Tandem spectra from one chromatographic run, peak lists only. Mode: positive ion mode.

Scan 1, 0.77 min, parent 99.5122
80.9958: 38
87.0023: 70
88.0206: 68
89.0043: 50
90.0048: 59
97.0080: 100
97.0285: 52

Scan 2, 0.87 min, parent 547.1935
88.9913: 3
184.1143: 4
187.0904: 4
207.1388: 3
209.0428: 4
233.0766: 17
234.0854: 3
235.9106: 3
239.8256: 3
285.0904: 4
289.0342: 3
291.0316: 3
330.1572: 3
337.1047: 100
338.1101: 20
339.1073: 5
339.9043: 3
340.2012: 3
342.9014: 3
343.2143: 3
365.1146: 3
365.1412: 3
365.1678: 4
377.0961: 4
418.1306: 3
445.2453: 3
486.2731: 4
505.0184: 4

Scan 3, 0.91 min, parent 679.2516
163.0796: 4
188.0676: 4
205.0468: 3
232.0942: 4
243.1119: 3
331.1978: 3
336.9821: 3
337.1036: 43
337.9388: 4
338.1078: 17
339.1237: 4
340.9308: 3
341.2759: 3
364.7648: 3
365.0855: 3
365.1366: 100
366.1397: 20
366.1947: 3
367.0843: 3
367.1429: 3
372.6658: 3
379.0204: 4
444.0711: 3
473.1809: 4
495.1850: 4
501.2190: 4
505.1027: 4
640.2481: 3

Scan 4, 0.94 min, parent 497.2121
118.1076: 4
153.0543: 4
157.0865: 7
167.0703: 5
176.2142: 6
181.0601: 6
183.1094: 7
184.1033: 4
185.0787: 8
216.7838: 5
221.0690: 5
244.9720: 5
248.2560: 4
261.1058: 5
267.1534: 5
280.0380: 6
319.0409: 6
337.0515: 4
337.1039: 100
337.1578: 6
338.1081: 24
339.1056: 7
350.1350: 4
365.1370: 11
450.1027: 4
455.0419: 5
471.1423: 5
475.1289: 5

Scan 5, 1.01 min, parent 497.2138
133.9667: 8
161.9470: 7
168.0724: 11
171.0673: 8
183.0987: 13
185.0786: 9
186.0886: 9
186.8240: 10
197.0874: 9
227.0957: 10
267.0495: 7
267.1075: 9
281.0969: 10
281.1335: 11
297.1331: 7
311.2530: 9
315.1438: 8
316.9213: 10
326.0272: 10
335.1893: 8
337.1040: 100
338.1065: 57
339.1068: 9
365.1385: 22
366.1427: 8
374.1410: 7
383.2623: 7
495.1897: 8

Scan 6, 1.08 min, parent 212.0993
85.0730: 3
93.0705: 4
99.9373: 3
105.0340: 49
106.0373: 5
107.0876: 6
123.0413: 5
125.0602: 7
140.0413: 4
148.0229: 3
149.0595: 100
150.0621: 18
150.0927: 5
151.0635: 5
151.1323: 4
152.0403: 4
153.0591: 5
153.0828: 6
156.0766: 3
163.0441: 5
166.0811: 6
167.0714: 9
167.1145: 5
184.1221: 5
195.0652: 6
195.0971: 5
197.0622: 3
212.1030: 3

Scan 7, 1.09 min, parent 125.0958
87.1055: 26
96.0414: 27
97.0688: 43
98.0643: 28
106.9930: 36
107.0861: 36
107.9491: 29
108.0400: 34
109.0237: 21
110.9730: 31
121.0332: 49
123.0535: 32
125.0977: 100

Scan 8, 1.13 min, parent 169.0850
109.0341: 62
110.0681: 35
111.0798: 63
123.0822: 55
125.0616: 62
128.0154: 37
141.0877: 100
151.0786: 65
151.1030: 84
169.0869: 90

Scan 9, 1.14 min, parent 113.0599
85.0620: 32
95.0466: 22
100.0149: 28
113.0582: 100

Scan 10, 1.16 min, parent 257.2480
86.0623: 30
89.0625: 31
100.0427: 19
105.0334: 37
117.0902: 22
120.8628: 19
133.0847: 27
143.0900: 30
155.1023: 24
163.0716: 100
164.0789: 27
177.1069: 21
179.0677: 35
183.1078: 29
189.0449: 24
199.0878: 19
203.1273: 21
211.0450: 15
220.2220: 20
221.0455: 28
223.0657: 23
238.1446: 19
239.0873: 25
239.1258: 75
239.1503: 28
241.1048: 24
252.0792: 21
257.2514: 75

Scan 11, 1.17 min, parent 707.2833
191.0316: 18
199.0963: 18
217.0708: 17
261.0193: 12
265.0070: 20
306.7699: 17
319.0623: 15
330.9666: 13
336.9823: 22
351.0881: 19
362.0822: 16
365.1360: 100
366.1385: 24
366.1902: 19
366.9932: 15
373.0499: 19
386.1319: 12
389.1337: 22
397.1463: 24
405.1126: 13
450.9932: 13
476.1349: 15
486.0406: 21
499.1478: 17
505.2372: 21
531.1818: 25
546.0920: 14
566.9777: 18

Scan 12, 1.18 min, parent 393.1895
127.1108: 9
143.1091: 11
149.0260: 10
151.1153: 10
164.0687: 11
168.0364: 9
181.0870: 12
198.8187: 12
205.0983: 11
206.9814: 16
211.0941: 14
221.1578: 12
222.0722: 10
229.0429: 18
233.0776: 100
235.0473: 13
236.0846: 14
261.1105: 18
261.1509: 9
267.2672: 10
275.1630: 10
293.0424: 11
307.1321: 9
331.1475: 12
347.1807: 12
357.0915: 9
373.8566: 14
393.1914: 14

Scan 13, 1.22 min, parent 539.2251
149.0551: 12
181.0523: 12
219.0817: 12
223.0944: 18
224.0882: 10
225.1096: 47
234.9956: 11
247.0081: 13
260.2043: 17
261.0611: 11
264.0695: 14
281.1404: 11
290.0524: 13
297.1299: 16
325.2025: 11
328.1737: 10
329.1251: 14
337.1050: 100
338.1081: 33
339.1190: 15
363.1195: 13
365.1326: 15
365.1541: 27
370.1035: 16
381.1252: 12
455.0847: 11
458.1090: 13
501.1841: 13

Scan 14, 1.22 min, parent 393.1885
87.0425: 20
143.1115: 15
151.0372: 17
171.0128: 22
183.0921: 20
188.0678: 20
216.0675: 15
227.1576: 17
228.9889: 23
233.0795: 100
233.1147: 21
234.0851: 32
235.0871: 18
248.0777: 15
251.1208: 29
261.0258: 20
261.1222: 15
263.0916: 15
267.0464: 15
269.1001: 15
271.0798: 19
288.1597: 18
323.1910: 17
327.1770: 19
334.3094: 18
335.2369: 20
337.1102: 16
377.3293: 17

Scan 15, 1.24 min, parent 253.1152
83.0464: 22
87.0684: 10
111.0715: 36
118.0860: 30
133.9736: 42
143.1066: 32
149.0963: 35
157.0342: 44
165.0861: 34
175.1524: 28
179.1208: 36
190.9876: 14
193.0479: 32
193.0811: 40
195.1027: 39
205.1921: 21
209.1547: 26
210.1592: 34
226.2296: 31
235.1073: 39
237.0078: 20
237.2221: 31
242.0593: 4
248.1996: 14
253.1174: 100

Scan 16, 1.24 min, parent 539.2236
175.1182: 11
185.0810: 8
186.0829: 7
194.9750: 8
219.8619: 12
221.0690: 10
223.1457: 10
224.1445: 8
225.1115: 10
229.0127: 12
241.0738: 8
242.1181: 11
244.0986: 9
251.0229: 10
281.1401: 11
312.0214: 10
315.1296: 11
336.1507: 8
337.1047: 100
338.1058: 22
339.1145: 14
340.1276: 11
340.2229: 7
362.0479: 10
365.1350: 9
366.1367: 8
367.1477: 10
505.1118: 13

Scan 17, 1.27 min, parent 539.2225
169.0221: 17
176.1087: 11
194.0768: 10
217.0210: 14
223.0983: 11
224.0851: 9
224.1059: 15
225.0741: 13
225.1106: 25
226.1189: 13
233.0766: 10
236.9497: 12
245.1246: 9
251.1395: 9
272.7546: 12
297.1434: 11
299.1547: 13
337.1036: 100
338.1086: 36
339.1020: 13
340.3513: 13
352.1838: 13
366.1393: 11
383.0366: 11
387.0072: 9
405.0085: 9
407.1395: 12
503.2195: 12

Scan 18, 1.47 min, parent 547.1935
173.9366: 3
201.0363: 4
205.1026: 3
217.0826: 4
232.1127: 3
233.0764: 17
234.0813: 4
234.2496: 3
237.1120: 4
250.9129: 4
254.8643: 3
261.1125: 4
279.0146: 4
297.7229: 3
331.0760: 3
336.8219: 4
337.1051: 100
337.1905: 5
337.2270: 5
338.1086: 18
339.1114: 3
339.2706: 4
340.0986: 4
375.0876: 4
389.1416: 3
402.9751: 4
409.1557: 4
502.0254: 4

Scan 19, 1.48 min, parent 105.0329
81.5138: 19
97.1629: 16
99.5305: 18
105.0321: 100

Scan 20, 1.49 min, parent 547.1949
133.9736: 3
151.1275: 3
182.0029: 4
188.0732: 4
232.9431: 3
233.0790: 16
233.1221: 4
234.0809: 6
263.1237: 3
272.9943: 4
283.1536: 4
285.9300: 4
291.0924: 4
337.1045: 100
337.1721: 4
337.8001: 3
338.1077: 24
339.1151: 4
348.1295: 3
365.1287: 4
366.1361: 4
366.9970: 4
373.1343: 3
385.0428: 3
404.1209: 3
404.9645: 3
522.8264: 3
539.0125: 3

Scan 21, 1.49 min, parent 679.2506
87.9946: 5
163.0745: 4
168.0931: 4
195.0722: 4
205.0954: 4
211.0247: 5
235.0412: 6
293.1207: 5
297.0303: 4
316.0655: 5
333.1015: 5
336.1909: 3
337.1046: 69
338.1035: 14
345.1355: 4
365.1358: 100
365.1895: 8
366.1381: 31
367.1441: 7
405.0005: 4
423.0795: 5
424.0000: 4
432.1348: 5
451.9814: 5
469.0264: 5
479.0323: 5
512.0604: 5
540.6243: 6

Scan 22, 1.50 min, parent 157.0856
95.0873: 31
105.0282: 15
111.0778: 21
113.0960: 22
138.0257: 14
139.0750: 36
139.1161: 21
144.1620: 20
147.0572: 34
157.0855: 100

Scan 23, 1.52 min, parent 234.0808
82.0927: 39
84.0457: 30
91.8987: 9
95.0873: 86
97.0983: 80
99.0768: 100
109.0404: 50
113.0579: 59
129.0522: 97
141.1067: 92
149.1837: 58
157.0841: 86
159.1136: 58
168.0080: 9
174.0755: 17
177.0464: 77
179.0011: 62
179.0809: 36
181.0869: 71
198.1185: 74
199.1002: 74
205.0840: 56
207.0386: 83
215.1333: 24
217.0532: 59
217.1967: 86
231.1414: 38

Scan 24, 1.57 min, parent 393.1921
115.0770: 20
127.0749: 17
154.0618: 15
167.0715: 15
177.0941: 15
181.1565: 12
183.0934: 15
195.1167: 10
197.0763: 11
209.0859: 14
209.1548: 17
211.1143: 18
213.1119: 11
216.9888: 16
232.0944: 14
233.0774: 100
234.0825: 35
253.0617: 10
281.1936: 10
285.1440: 12
331.1475: 16
347.1733: 13
357.0614: 15
359.0361: 13
377.1076: 11
377.1577: 10
377.3276: 13
391.1400: 12

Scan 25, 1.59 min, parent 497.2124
133.0481: 10
137.0560: 6
148.0932: 7
167.0690: 5
185.0806: 18
186.0885: 7
197.0862: 9
233.0697: 5
234.1066: 6
245.0812: 7
246.9487: 6
261.1077: 7
272.3380: 5
280.8338: 9
285.1945: 5
289.1627: 5
299.0827: 5
306.9267: 5
311.1971: 7
317.1232: 7
335.0985: 7
337.1044: 100
338.1074: 36
339.1030: 10
339.1401: 7
350.1018: 5
410.2219: 5
439.3842: 6

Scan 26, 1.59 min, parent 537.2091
167.0382: 11
172.0542: 14
175.1368: 16
207.0673: 12
217.0767: 11
222.9856: 12
223.0996: 23
224.1269: 11
224.8983: 15
225.1061: 20
225.1279: 19
253.7611: 14
280.0615: 11
305.0942: 12
313.2026: 13
314.1003: 15
327.0835: 15
337.1052: 100
338.0598: 18
338.1101: 25
339.1127: 15
343.1039: 13
365.1280: 19
369.1175: 12
403.0070: 12
435.0863: 14
443.1171: 14
505.1837: 14

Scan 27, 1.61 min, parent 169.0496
83.0519: 20
107.0898: 22
109.0612: 10
109.1007: 17
110.0683: 31
111.0067: 19
111.0402: 21
121.0640: 22
123.1221: 25
125.0574: 25
133.0986: 22
141.0530: 69
151.0714: 13
151.0934: 24
153.0865: 17
154.9836: 13
157.0469: 26
160.0781: 35
164.0408: 13
169.0524: 100

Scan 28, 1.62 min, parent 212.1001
80.0026: 2
84.9668: 4
95.0855: 5
103.0515: 3
105.0339: 43
105.0552: 4
106.0330: 7
111.0864: 4
120.0382: 2
121.0968: 4
123.0449: 3
123.0824: 4
141.0620: 5
149.0612: 100
150.0632: 10
151.0592: 5
151.1130: 3
155.0331: 5
172.9524: 3
177.0467: 3
177.0863: 5
177.1684: 4
181.0871: 3
189.1845: 5
195.1182: 5
201.1013: 5
212.0983: 4

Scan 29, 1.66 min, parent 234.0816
78.9287: 23
90.0691: 23
111.0800: 35
148.9048: 41
155.1024: 30
169.1205: 25
177.0916: 37
178.0903: 32
179.1077: 27
180.0800: 28
186.7807: 34
186.9383: 30
191.0510: 24
199.0936: 21
209.0659: 44
215.0869: 42
217.1003: 41
217.1442: 20
225.1190: 44
228.0904: 4
231.0510: 30
232.1400: 16
234.0829: 100

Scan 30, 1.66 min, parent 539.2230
202.9037: 7
222.1109: 7
223.0932: 9
225.0206: 11
225.0445: 8
225.1127: 8
226.1163: 8
227.1517: 9
228.1294: 8
240.1306: 7
267.1310: 6
267.1602: 6
281.1372: 10
297.0443: 10
299.0794: 9
300.0771: 7
304.1091: 9
323.0696: 10
327.1088: 10
337.1042: 100
337.1548: 8
338.1142: 23
339.1071: 9
361.0883: 8
365.1331: 9
370.9875: 7
477.2506: 7
483.1180: 9

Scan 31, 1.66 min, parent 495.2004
185.0748: 9
189.0533: 9
195.0696: 14
197.0151: 10
207.0531: 9
209.0831: 10
214.0649: 10
226.0834: 10
227.0828: 11
233.0768: 8
254.1572: 9
265.0719: 9
293.0222: 10
294.1769: 11
295.2177: 11
301.0421: 10
317.1217: 9
318.2074: 8
329.1180: 10
336.3261: 12
336.9059: 8
337.1060: 100
338.1086: 37
339.1112: 12
340.1207: 11
398.9868: 8
441.9464: 15
493.6741: 10

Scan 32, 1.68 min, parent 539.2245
74.8950: 7
149.0601: 10
165.0915: 7
201.0760: 8
203.0624: 8
209.0804: 10
225.1075: 15
226.1382: 7
228.0785: 8
242.9946: 7
288.1295: 9
295.1700: 8
296.1544: 7
297.1335: 7
315.0878: 7
325.7119: 10
337.1045: 100
337.1540: 14
338.1043: 52
339.1025: 9
339.1537: 9
341.2032: 7
365.1401: 10
365.2098: 9
366.1383: 13
369.0987: 8
383.0955: 7
475.0560: 9

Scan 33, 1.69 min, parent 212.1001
81.0676: 5
93.9954: 6
105.0325: 41
114.0877: 6
119.0862: 5
124.0790: 6
133.0849: 6
135.0828: 6
139.0718: 4
140.0745: 6
149.0334: 7
149.0601: 100
150.0325: 4
150.0644: 17
150.0914: 8
151.0324: 4
151.0601: 6
153.0939: 6
167.0101: 8
167.0691: 6
177.1058: 7
177.1657: 6
183.1285: 5
193.0538: 6
193.1256: 6
195.0975: 5
195.1253: 6
207.0360: 5

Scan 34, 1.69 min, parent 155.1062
95.0487: 22
99.0453: 22
109.1007: 16
110.0975: 18
111.0381: 19
113.9646: 20
119.0887: 30
127.1099: 21
137.0595: 18
138.0025: 20
138.0959: 31
144.0715: 24
155.1047: 100

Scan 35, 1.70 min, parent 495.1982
144.0810: 7
153.0544: 10
167.0690: 10
168.0829: 9
168.8983: 9
183.0773: 12
185.0811: 16
186.0858: 8
200.0708: 8
225.1041: 10
228.0333: 7
235.0993: 8
251.0862: 8
257.0715: 10
266.8354: 8
277.1452: 8
281.1037: 8
295.1698: 11
299.1103: 7
309.0933: 12
318.1294: 9
332.8464: 7
333.0858: 9
334.9786: 10
337.1039: 100
338.1037: 26
436.1361: 7
493.1707: 8

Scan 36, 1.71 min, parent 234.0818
133.0642: 42
155.1049: 40
175.0369: 45
177.0493: 42
197.0095: 51
199.1244: 32
201.1463: 33
211.0538: 51
216.0939: 34
217.1032: 14
217.1412: 36
218.1089: 44
221.0102: 36
234.0779: 100

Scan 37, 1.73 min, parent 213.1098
75.0395: 28
105.0669: 27
106.0364: 22
106.0595: 24
108.0422: 31
113.1002: 29
123.0778: 26
144.0260: 28
150.0623: 100
150.0883: 35
151.0639: 24
152.0477: 29
154.0815: 31
155.0787: 31
167.0689: 25
167.1012: 33
171.1011: 26
177.0888: 31
180.1119: 23
181.0869: 31
188.9848: 28
194.9445: 25
195.0667: 28
195.1055: 45
197.0540: 47
197.1181: 24
203.1641: 24
213.1096: 56

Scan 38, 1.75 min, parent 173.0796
97.0689: 44
97.9915: 34
99.0451: 44
105.0323: 36
109.0694: 42
109.1006: 42
111.0783: 38
113.0622: 34
115.0816: 42
127.0760: 35
128.0763: 28
137.0639: 41
138.0771: 34
138.9591: 29
139.0870: 44
148.9895: 33
155.0181: 31
155.0681: 100
155.1044: 66
157.0816: 26
158.0922: 31
173.0756: 41

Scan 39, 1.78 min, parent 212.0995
81.0174: 7
89.0570: 6
105.0325: 36
106.9643: 5
115.0749: 6
116.0665: 6
116.9698: 5
122.0568: 8
123.0647: 5
133.1055: 6
138.1286: 5
148.1102: 5
149.0598: 100
150.0665: 11
153.0876: 6
155.0690: 6
155.1074: 5
156.0719: 5
163.0748: 6
165.0889: 6
165.1068: 5
167.0639: 5
167.0819: 9
167.1102: 6
193.1200: 7
195.0613: 6
195.1153: 9
209.9636: 7

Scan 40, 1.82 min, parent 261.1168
82.0261: 73
91.0547: 65
101.9626: 57
112.0711: 63
112.0858: 100
127.1064: 57
129.1562: 55
144.1264: 74
148.0739: 54
151.1112: 95
155.0702: 81
165.0914: 85
169.0921: 50
171.1013: 88
183.1042: 54
187.0769: 77
189.1216: 83
207.0988: 52
207.1423: 54
209.1608: 52
212.8509: 73
214.0591: 79
215.0549: 56
219.0111: 55
227.0978: 71
227.1299: 55
227.1637: 70
244.1486: 51

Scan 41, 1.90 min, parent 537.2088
159.0687: 7
176.0984: 6
185.0785: 6
223.0908: 7
224.1151: 6
225.1079: 15
228.0934: 7
247.0895: 7
261.0998: 7
263.0854: 7
280.0983: 6
283.1874: 6
309.0130: 7
309.0410: 6
310.1112: 7
325.1703: 6
334.0589: 6
335.1242: 8
337.1054: 100
337.1578: 13
338.1095: 27
339.1091: 7
340.3078: 6
343.0746: 7
357.0392: 6
366.1335: 7
376.0940: 6
527.0032: 6

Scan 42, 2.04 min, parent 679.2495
150.0640: 6
155.0380: 6
185.0838: 10
201.1209: 6
294.1325: 6
299.1492: 6
323.0302: 5
324.1458: 6
325.0913: 6
335.1233: 6
336.1073: 6
337.1031: 85
337.2380: 7
338.1063: 20
339.1461: 6
341.4159: 7
344.1467: 6
345.1394: 5
364.1619: 6
365.1353: 100
365.2096: 6
366.1396: 39
368.1329: 7
443.0920: 5
450.0525: 6
467.1945: 9
469.1257: 8
535.1293: 6

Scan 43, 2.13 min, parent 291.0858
85.0309: 18
113.0876: 18
118.0839: 17
120.0818: 23
123.0460: 17
139.0392: 100
147.0461: 25
147.0766: 18
157.0917: 20
165.0735: 18
175.0737: 19
181.0496: 18
181.0871: 16
183.0505: 16
203.1020: 18
210.1192: 22
215.9507: 19
237.1152: 20
237.1856: 20
240.1275: 19
255.1229: 16
257.1065: 16
265.0072: 16
267.0367: 16
272.0462: 20
273.1368: 30
273.1752: 19
291.0820: 44

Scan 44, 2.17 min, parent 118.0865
116.9827: 18
117.0880: 15
118.0666: 16
118.0876: 100

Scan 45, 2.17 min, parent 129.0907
83.0854: 53
93.0687: 20
101.0633: 34
111.0782: 69
112.0920: 27
117.0042: 35
129.0933: 100

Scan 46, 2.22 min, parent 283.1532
101.0592: 18
123.0846: 20
145.1017: 24
149.0625: 17
151.1105: 17
156.0620: 18
165.0710: 20
170.0835: 23
173.1276: 18
177.1154: 17
195.1057: 19
197.1324: 21
207.0159: 18
207.0943: 17
210.1134: 19
213.1294: 20
225.1236: 20
241.1389: 25
243.1030: 19
249.1874: 20
253.0849: 24
259.0225: 17
261.1511: 22
265.0557: 17
265.1419: 25
265.1884: 21
268.1684: 18
283.1516: 100

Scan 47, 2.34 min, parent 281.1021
99.0452: 30
101.0581: 26
109.0633: 26
122.0986: 32
135.1198: 25
136.0618: 26
145.0993: 28
160.0907: 25
164.8846: 26
169.0404: 25
173.0831: 32
184.1036: 25
186.0588: 27
186.0872: 26
188.0488: 26
191.1115: 25
193.0924: 26
197.0821: 26
207.1011: 40
213.1237: 31
223.0551: 53
241.0679: 34
261.1094: 36
263.0917: 53
265.1425: 25
271.0062: 30
274.1190: 27
281.0989: 100

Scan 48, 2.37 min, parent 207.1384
85.0260: 42
95.0550: 37
95.0873: 34
99.0432: 34
111.0423: 39
123.1198: 32
125.0729: 36
125.0929: 40
129.0387: 30
129.1336: 38
137.1351: 34
143.1139: 32
145.1040: 31
147.1133: 68
149.0939: 55
150.1005: 35
151.0396: 32
153.0987: 35
160.1007: 36
161.1235: 32
165.1221: 39
166.0864: 65
179.1157: 42
189.1220: 39
189.8659: 41
190.1179: 31
204.0606: 44
207.1353: 100

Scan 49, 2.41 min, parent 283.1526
115.1049: 9
119.0819: 12
123.0780: 9
145.0611: 9
163.1079: 12
171.1170: 10
172.0586: 10
175.1186: 10
177.1711: 10
185.1922: 9
191.0649: 11
196.0399: 10
205.0872: 10
207.1091: 11
209.1178: 14
209.1552: 10
219.1041: 12
223.0948: 18
224.0825: 9
225.0972: 9
231.1384: 10
241.0958: 13
247.1346: 10
249.1448: 11
265.1395: 25
265.1757: 10
281.1364: 17
283.1494: 100

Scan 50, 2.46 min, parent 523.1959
109.0259: 11
126.0574: 9
134.0496: 9
138.1168: 9
145.0512: 9
155.0726: 9
163.0678: 9
165.0709: 9
185.0351: 9
189.1105: 12
191.1333: 8
209.0785: 9
230.7548: 10
249.1370: 9
255.1150: 9
265.1075: 13
267.1600: 13
279.0677: 9
281.1342: 18
281.1736: 9
283.1511: 24
307.1199: 11
337.1038: 100
338.1082: 28
339.1094: 16
345.0949: 10
426.1722: 10
452.2013: 9

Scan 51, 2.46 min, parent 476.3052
130.0885: 25
132.1064: 23
133.0859: 53
159.0811: 25
163.0569: 21
172.1376: 23
177.1130: 24
194.0574: 23
215.1071: 21
221.1381: 31
227.0976: 21
227.1396: 24
240.0349: 22
265.0685: 21
267.1211: 40
267.1544: 34
277.1053: 22
291.1095: 57
293.1343: 28
295.1184: 20
348.2186: 20
372.6623: 23
389.0866: 23
459.2819: 100
460.2751: 28
460.3153: 24
461.3010: 23
476.3062: 48

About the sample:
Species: Homo sapiens
Mass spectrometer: maXis
Preparation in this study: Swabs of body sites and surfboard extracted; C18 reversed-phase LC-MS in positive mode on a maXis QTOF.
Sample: material: skin swab: Ear; method: C18 reversed phase, positive mode, maXis
Data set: Surferbiome Ireland
